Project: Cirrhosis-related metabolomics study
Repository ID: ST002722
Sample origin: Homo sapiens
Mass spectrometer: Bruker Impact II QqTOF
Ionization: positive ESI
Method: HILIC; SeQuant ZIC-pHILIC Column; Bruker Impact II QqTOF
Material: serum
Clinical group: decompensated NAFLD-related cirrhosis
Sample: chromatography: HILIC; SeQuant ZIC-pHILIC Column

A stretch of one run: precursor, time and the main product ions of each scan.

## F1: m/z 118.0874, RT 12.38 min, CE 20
{118.0895 ... 100}

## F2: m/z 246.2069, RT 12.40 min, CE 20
{88.0785 ... 100 | 228.1994 ... 89}

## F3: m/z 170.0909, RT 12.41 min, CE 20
{83.0633 ... 14 | 95.0636 ... 25 | 96.0714 ... 100 | 97.0786 ... 18 | 109.0789 ... 33 | 124.0907 ... 70 | 125.0756 ... 9 | 126.1059 ... 17}

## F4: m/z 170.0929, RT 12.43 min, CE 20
{68.0524 ... 13 | 81.0476 ... 9 | 83.0638 ... 17 | 95.0634 ... 25 | 96.0712 ... 100 | 97.0789 ... 20 | 109.0798 ... 51 | 124.0906 ... 65 | 125.0744 ... 9 | 126.1074 ... 13 | 170.0965 ... 49}

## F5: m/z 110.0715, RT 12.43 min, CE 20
{82.0556 ... 100 | 83.0635 ... 94 | 110.0748 ... 85}

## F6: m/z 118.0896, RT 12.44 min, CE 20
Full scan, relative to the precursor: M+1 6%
{118.0906 ... 100}

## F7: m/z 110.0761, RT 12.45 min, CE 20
{82.0547 ... 71 | 83.0633 ... 100}

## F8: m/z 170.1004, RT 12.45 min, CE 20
{68.0525 ... 9 | 83.0637 ... 20 | 95.0631 ... 21 | 96.0715 ... 100 | 97.0785 ... 20 | 109.0802 ... 29 | 124.0906 ... 59 | 125.0746 ... 9 | 126.1064 ... 12 | 170.0971 ... 44}

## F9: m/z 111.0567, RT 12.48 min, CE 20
{82.0556 ... 88 | 83.0643 ... 100}

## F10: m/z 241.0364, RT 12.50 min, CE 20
{74.0077 ... 33 | 74.0260 ... 50 | 120.0152 ... 100 | 122.0303 ... 56 | 151.9878 ... 69}

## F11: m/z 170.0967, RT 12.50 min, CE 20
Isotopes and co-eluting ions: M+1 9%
{81.0477 ... 10 | 83.0629 ... 16 | 95.0634 ... 32 | 96.0713 ... 100 | 97.0788 ... 17 | 109.0792 ... 40 | 124.0906 ... 69 | 126.1075 ... 11 | 170.0965 ... 36}

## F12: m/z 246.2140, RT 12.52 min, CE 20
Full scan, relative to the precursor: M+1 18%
{88.0788 ... 22 | 228.1991 ... 22 | 246.2122 ... 100}

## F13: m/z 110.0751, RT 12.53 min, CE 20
{82.0555 ... 100 | 83.0631 ... 89}

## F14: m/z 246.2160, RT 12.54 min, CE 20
{88.0793 ... 22 | 228.1998 ... 23 | 246.2123 ... 100}

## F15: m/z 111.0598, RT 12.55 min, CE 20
{82.0554 ... 90 | 83.0633 ... 100 | 111.0585 ... 81}

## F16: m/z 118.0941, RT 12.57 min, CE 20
{118.0901 ... 100}

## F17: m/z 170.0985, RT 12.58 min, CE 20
{81.0479 ... 12 | 83.0631 ... 18 | 95.0639 ... 26 | 96.0716 ... 100 | 97.0785 ... 27 | 109.0794 ... 45 | 124.0906 ... 57 | 126.1067 ... 17 | 170.0971 ... 58}

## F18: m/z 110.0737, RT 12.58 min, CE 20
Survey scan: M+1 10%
{82.0557 ... 100 | 83.0631 ... 69 | 110.0748 ... 44}

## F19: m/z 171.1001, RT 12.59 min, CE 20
{68.0527 ... 7 | 83.0632 ... 13 | 95.0637 ... 20 | 96.0716 ... 100 | 97.0787 ... 17 | 109.0799 ... 29 | 124.0904 ... 46 | 126.1064 ... 22}

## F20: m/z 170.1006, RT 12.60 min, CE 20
{83.0631 ... 18 | 95.0637 ... 29 | 96.0716 ... 100 | 97.0785 ... 16 | 109.0794 ... 40 | 124.0916 ... 60 | 126.1061 ... 17 | 170.0981 ... 44}

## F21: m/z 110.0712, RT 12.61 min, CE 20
{82.0555 ... 77 | 83.0628 ... 100}

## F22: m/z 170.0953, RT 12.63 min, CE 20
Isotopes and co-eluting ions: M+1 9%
{68.0528 ... 7 | 81.0477 ... 7 | 83.0636 ... 15 | 95.0636 ... 27 | 96.0714 ... 100 | 97.0789 ... 20 | 109.0798 ... 35 | 124.0912 ... 39 | 125.0741 ... 8 | 126.1064 ... 18 | 170.0971 ... 49}

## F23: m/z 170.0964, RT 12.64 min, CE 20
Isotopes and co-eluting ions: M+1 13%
{68.0519 ... 9 | 83.0637 ... 11 | 95.0644 ... 20 | 96.0716 ... 100 | 97.0792 ... 17 | 109.0791 ... 30 | 124.0913 ... 46 | 125.0753 ... 9 | 126.1065 ... 16 | 170.0968 ... 41}

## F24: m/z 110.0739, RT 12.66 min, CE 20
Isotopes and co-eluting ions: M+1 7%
{82.0555 ... 100 | 83.0630 ... 77}

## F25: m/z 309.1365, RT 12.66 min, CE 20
{130.0541 ... 65 | 273.1146 ... 69 | 291.1252 ... 37 | 295.1743 ... 100}

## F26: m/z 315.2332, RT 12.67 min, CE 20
{81.0728 ... 11 | 93.0729 ... 10 | 107.0888 ... 13 | 135.1208 ... 19 | 193.1273 ... 25 | 231.1423 ... 10 | 259.1768 ... 11 | 315.2365 ... 100}

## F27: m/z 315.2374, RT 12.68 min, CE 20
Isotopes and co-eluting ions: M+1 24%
{81.0727 ... 11 | 93.0732 ... 11 | 135.1216 ... 11 | 193.1267 ... 37 | 259.1749 ... 13 | 313.2215 ... 16 | 315.2372 ... 100}

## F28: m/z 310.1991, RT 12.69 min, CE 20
{223.1163 ... 6 | 295.1747 ... 100 | 296.1783 ... 18}

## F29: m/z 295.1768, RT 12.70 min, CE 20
{295.1744 ... 100}

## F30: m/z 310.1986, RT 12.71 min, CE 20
{223.1171 ... 7 | 241.1268 ... 4 | 295.1747 ... 100 | 296.1776 ... 21 | 297.1847 ... 4}

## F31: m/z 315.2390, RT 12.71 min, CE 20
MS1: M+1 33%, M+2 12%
{81.0722 ... 10 | 93.0728 ... 14 | 107.0878 ... 8 | 135.1212 ... 14 | 193.1272 ... 37 | 259.1736 ... 15 | 313.2214 ... 19 | 315.2368 ... 100}

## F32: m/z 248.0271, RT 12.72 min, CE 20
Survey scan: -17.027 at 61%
{88.0785 ... 15 | 116.0042 ... 58 | 133.0317 ... 100 | 228.2011 ... 13 | 246.2122 ... 56}

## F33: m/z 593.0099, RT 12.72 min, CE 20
{133.0318 ... 80 | 230.9987 ... 32 | 248.0269 ... 100 | 363.0227 ... 86}

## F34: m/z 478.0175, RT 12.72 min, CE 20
{133.0320 ... 100 | 248.0263 ... 67}

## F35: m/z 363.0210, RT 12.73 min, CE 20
{133.0317 ... 100}

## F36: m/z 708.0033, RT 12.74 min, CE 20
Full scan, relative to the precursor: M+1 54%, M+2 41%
{133.0316 ... 37 | 248.0280 ... 100 | 363.0216 ... 91 | 478.0173 ... 78 | 536.5155 ... 20 | 593.0083 ... 22}

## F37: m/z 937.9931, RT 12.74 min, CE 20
{478.0169 ... 31 | 593.0134 ... 100 | 594.0087 ... 17 | 595.0034 ... 21 | 708.0067 ... 70 | 710.0054 ... 17}

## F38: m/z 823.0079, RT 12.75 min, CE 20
{248.0259 ... 62 | 363.0201 ... 39 | 478.0153 ... 77 | 593.0104 ... 100}

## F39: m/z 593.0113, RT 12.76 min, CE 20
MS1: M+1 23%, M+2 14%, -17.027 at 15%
{133.0326 ... 49 | 231.0008 ... 24 | 248.0279 ... 100 | 363.0236 ... 45 | 478.0124 ... 11}

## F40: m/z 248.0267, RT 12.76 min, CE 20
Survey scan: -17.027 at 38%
{88.0796 ... 13 | 116.0051 ... 50 | 133.0320 ... 100 | 246.2130 ... 46}

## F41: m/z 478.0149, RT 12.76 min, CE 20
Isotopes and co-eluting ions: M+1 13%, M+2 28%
{133.0322 ... 100 | 248.0265 ... 64}

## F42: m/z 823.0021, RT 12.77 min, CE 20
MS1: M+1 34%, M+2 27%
{248.0259 ... 59 | 478.0169 ... 82 | 593.0146 ... 100}

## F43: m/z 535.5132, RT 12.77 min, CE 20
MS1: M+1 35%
{133.0320 ... 100 | 248.0262 ... 61 | 363.0225 ... 47}

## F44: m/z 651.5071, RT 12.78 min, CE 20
{133.0324 ... 100 | 248.0247 ... 22 | 363.0229 ... 43 | 478.0110 ... 22}

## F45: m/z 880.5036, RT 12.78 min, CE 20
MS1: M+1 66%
{535.5145 ... 100 | 650.5111 ... 96}

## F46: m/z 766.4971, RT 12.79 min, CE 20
{133.0317 ... 100 | 248.0282 ... 72 | 535.5151 ... 91}

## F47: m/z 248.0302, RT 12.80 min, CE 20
{116.0051 ... 50 | 133.0322 ... 100 | 246.2110 ... 42}

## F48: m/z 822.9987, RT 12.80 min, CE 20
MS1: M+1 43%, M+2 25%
{248.0286 ... 63 | 363.0245 ... 57 | 478.0134 ... 78 | 593.0110 ... 100}

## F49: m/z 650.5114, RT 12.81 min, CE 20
{133.0319 ... 100 | 248.0263 ... 73 | 363.0229 ... 44}

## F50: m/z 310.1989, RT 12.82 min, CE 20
{295.1743 ... 100 | 296.1779 ... 17 | 297.1859 ... 3}

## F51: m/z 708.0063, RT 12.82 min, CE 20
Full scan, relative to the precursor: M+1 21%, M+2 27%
{133.0317 ... 76 | 156.0801 ... 26 | 248.0268 ... 100 | 363.0201 ... 69 | 478.0172 ... 97 | 593.0041 ... 42}

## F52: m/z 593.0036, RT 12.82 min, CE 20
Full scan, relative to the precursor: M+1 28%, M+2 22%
{133.0317 ... 50 | 230.9996 ... 27 | 248.0264 ... 100 | 363.0224 ... 61}

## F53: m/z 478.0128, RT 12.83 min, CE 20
{133.0329 ... 100 | 248.0262 ... 64}

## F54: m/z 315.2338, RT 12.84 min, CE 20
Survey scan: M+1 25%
{69.0719 ... 13 | 81.0735 ... 18 | 93.0732 ... 12 | 95.0904 ... 11 | 123.0481 ... 13 | 135.1211 ... 15 | 193.1267 ... 35 | 231.1419 ... 10 | 259.1760 ... 16 | 299.2061 ... 14 | 313.2207 ... 29 | 315.2383 ... 100}

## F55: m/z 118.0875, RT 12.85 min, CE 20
{118.0902 ... 100}

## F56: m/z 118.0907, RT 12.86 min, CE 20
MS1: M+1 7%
{118.0905 ... 100}

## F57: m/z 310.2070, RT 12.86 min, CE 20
{223.1174 ... 5 | 295.1750 ... 100 | 296.1781 ... 21 | 297.1829 ... 5}

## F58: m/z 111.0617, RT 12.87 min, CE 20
{82.0561 ... 100 | 83.0638 ... 72}

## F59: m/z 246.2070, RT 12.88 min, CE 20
{88.0792 ... 41 | 116.0050 ... 43 | 133.0318 ... 100 | 228.2019 ... 37}

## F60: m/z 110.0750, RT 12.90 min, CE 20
{82.0560 ... 100}

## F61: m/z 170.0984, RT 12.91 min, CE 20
{95.0635 ... 26 | 96.0713 ... 100 | 109.0805 ... 28 | 124.0911 ... 51 | 125.0755 ... 28 | 170.0965 ... 42}

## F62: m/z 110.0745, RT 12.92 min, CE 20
{82.0554 ... 100 | 83.0633 ... 81}

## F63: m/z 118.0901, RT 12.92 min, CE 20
{118.0900 ... 100}

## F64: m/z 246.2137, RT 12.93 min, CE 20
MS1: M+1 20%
{88.0783 ... 26 | 246.2116 ... 100}

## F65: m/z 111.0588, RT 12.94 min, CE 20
{82.0551 ... 100 | 83.0638 ... 57}

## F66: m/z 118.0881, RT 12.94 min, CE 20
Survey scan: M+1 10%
{118.0904 ... 100}

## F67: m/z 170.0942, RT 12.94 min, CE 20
{83.0649 ... 18 | 95.0645 ... 18 | 96.0713 ... 100 | 97.0790 ... 23 | 109.0799 ... 35 | 124.0907 ... 38 | 126.1050 ... 17 | 170.0973 ... 54}

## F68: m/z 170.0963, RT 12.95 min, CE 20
{81.0485 ... 16 | 83.0633 ... 24 | 95.0641 ... 28 | 96.0718 ... 100 | 97.0780 ... 24 | 109.0794 ... 44 | 124.0911 ... 66 | 126.1073 ... 17 | 170.0971 ... 38}

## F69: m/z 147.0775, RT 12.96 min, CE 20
{84.0476 ... 100 | 130.0546 ... 39}

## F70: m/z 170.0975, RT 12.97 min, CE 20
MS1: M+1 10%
{68.0518 ... 11 | 81.0479 ... 13 | 83.0636 ... 26 | 95.0631 ... 32 | 96.0715 ... 100 | 97.0782 ... 25 | 109.0796 ... 25 | 124.0902 ... 49 | 126.1066 ... 16 | 170.0975 ... 43}

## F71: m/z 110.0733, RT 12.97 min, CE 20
{82.0549 ... 100 | 83.0637 ... 96}

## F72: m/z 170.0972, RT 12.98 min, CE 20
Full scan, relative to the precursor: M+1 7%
{83.0636 ... 17 | 95.0634 ... 37 | 96.0717 ... 100 | 97.0785 ... 22 | 109.0796 ... 42 | 124.0907 ... 62 | 125.0746 ... 12 | 126.1077 ... 15 | 170.0974 ... 70}

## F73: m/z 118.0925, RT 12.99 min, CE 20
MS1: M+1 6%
{118.0899 ... 100}

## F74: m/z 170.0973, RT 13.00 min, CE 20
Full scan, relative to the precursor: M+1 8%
{68.0521 ... 9 | 83.0634 ... 9 | 95.0632 ... 32 | 96.0717 ... 100 | 97.0780 ... 19 | 109.0794 ... 32 | 124.0914 ... 33 | 125.0740 ... 9 | 126.1067 ... 22 | 170.0974 ... 41}

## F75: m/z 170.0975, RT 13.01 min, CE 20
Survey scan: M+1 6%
{83.0630 ... 12 | 95.0634 ... 28 | 96.0714 ... 100 | 97.0786 ... 22 | 109.0796 ... 32 | 124.0913 ... 32 | 126.1066 ... 17 | 170.0975 ... 50}

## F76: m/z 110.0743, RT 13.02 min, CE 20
{82.0553 ... 100 | 83.0643 ... 84}

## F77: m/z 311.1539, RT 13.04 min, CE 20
{156.0817 ... 100}

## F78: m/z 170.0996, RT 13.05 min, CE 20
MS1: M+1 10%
{68.0527 ... 11 | 83.0635 ... 18 | 95.0636 ... 32 | 96.0717 ... 100 | 97.0787 ... 18 | 109.0801 ... 35 | 124.0912 ... 58 | 126.1064 ... 18 | 170.0972 ... 58}

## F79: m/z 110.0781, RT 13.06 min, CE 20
{82.0562 ... 100 | 83.0643 ... 81 | 110.0757 ... 56}

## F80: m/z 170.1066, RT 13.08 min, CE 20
{83.0627 ... 17 | 95.0642 ... 31 | 96.0718 ... 100 | 97.0784 ... 15 | 109.0794 ... 41 | 124.0906 ... 39 | 125.0755 ... 9 | 126.1066 ... 15}

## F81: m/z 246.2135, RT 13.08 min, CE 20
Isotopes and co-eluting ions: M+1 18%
{81.0726 ... 19 | 88.0793 ... 25 | 246.2127 ... 100}

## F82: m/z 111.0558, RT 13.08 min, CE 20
{82.0551 ... 76 | 83.0633 ... 100}

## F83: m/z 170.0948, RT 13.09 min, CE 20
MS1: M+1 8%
{83.0644 ... 8 | 95.0636 ... 27 | 96.0715 ... 100 | 97.0788 ... 21 | 109.0793 ... 34 | 124.0913 ... 31 | 126.1067 ... 25 | 170.0975 ... 53}

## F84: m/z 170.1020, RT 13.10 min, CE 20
{68.0517 ... 8 | 83.0632 ... 15 | 95.0640 ... 34 | 96.0717 ... 100 | 97.0791 ... 26 | 109.0794 ... 36 | 124.0913 ... 39 | 125.0750 ... 10 | 126.1064 ... 20}

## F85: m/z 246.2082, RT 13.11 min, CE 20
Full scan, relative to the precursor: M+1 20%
{106.0890 ... 21 | 246.2119 ... 100}

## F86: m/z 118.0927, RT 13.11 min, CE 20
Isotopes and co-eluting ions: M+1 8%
{118.0903 ... 100}

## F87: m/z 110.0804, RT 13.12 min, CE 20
{82.0554 ... 100 | 83.0624 ... 99}

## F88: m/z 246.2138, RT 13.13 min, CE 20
{228.2022 ... 21 | 246.2128 ... 100}

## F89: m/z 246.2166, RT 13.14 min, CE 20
{246.2123 ... 100}

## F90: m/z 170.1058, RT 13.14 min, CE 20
{83.0637 ... 14 | 95.0638 ... 24 | 96.0715 ... 100 | 97.0788 ... 25 | 109.0798 ... 36 | 124.0911 ... 39 | 126.1067 ... 15}

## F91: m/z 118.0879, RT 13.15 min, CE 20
{118.0900 ... 100}
